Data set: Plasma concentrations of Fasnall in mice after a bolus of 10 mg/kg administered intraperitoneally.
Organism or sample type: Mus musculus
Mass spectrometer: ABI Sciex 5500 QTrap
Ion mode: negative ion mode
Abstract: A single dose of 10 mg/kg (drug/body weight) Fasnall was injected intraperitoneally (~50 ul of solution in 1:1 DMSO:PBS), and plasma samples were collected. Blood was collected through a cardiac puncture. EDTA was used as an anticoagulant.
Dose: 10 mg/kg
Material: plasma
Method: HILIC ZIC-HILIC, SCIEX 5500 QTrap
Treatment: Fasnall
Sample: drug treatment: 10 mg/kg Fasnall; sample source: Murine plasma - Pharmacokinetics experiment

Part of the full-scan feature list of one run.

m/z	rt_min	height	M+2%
269.249	1.32	2.8e4	-
255.230	1.35	1.1e6	-
253.217	1.35	3.3e5	-
227.202	1.35	1.1e5	-
143.108	1.48	9.2e4	-
78.960	1.51	1.8e2	-
227.202	2.50	2.4e3	-
88.052	2.63	4.2e4	-
73.030	2.67	4.6e4	-
78.960	3.00	1.2e2	-
87.009	3.13	1.2e7	-
71.014	3.13	2.5e5	-
73.030	3.17	5.9e4	-
147.045	3.72	2.4e5	-
44.998	3.76	1.1e6	-
78.960	3.89	2.6e2	-
78.960	4.64	4.5e3	-
87.009	5.02	1.4e3	-
78.960	5.57	4.7e2	-
120.012	5.73	1.8e4	-
78.960	5.73	3.5e2	-
79.957	5.84	7.2e2	-
120.012	6.04	1.7e4	-
102.056	6.32	5.4e4	-
128.035	6.32	1.3e4	-
78.960	6.35	2.4e2	-
79.957	6.41	1.7e6	-
88.040	6.53	1.1e4	-
115.004	6.53	2.8e3	-
408.011	6.56	1.8e2	-
71.014	6.65	2.2e3	-
99.009	6.74	9.6e3	-
73.033	6.77	7.1e4	-
115.004	6.87	1.8e3	-
115.004	6.96	3.2e3	-
120.012	7.12	5.8e4	-
120.012	7.19	6.2e4	-
74.007	7.19	1.6e4	-
115.004	7.32	5.3e5	-
71.014	7.32	1.9e5	-
71.014	7.35	4.3e4	-
79.957	7.42	1.7e4	-
99.009	7.86	1.4e3	-
111.009	8.62	1.2e6	-
87.009	8.68	2.5e3	-
173.009	8.97	1.6e5	-
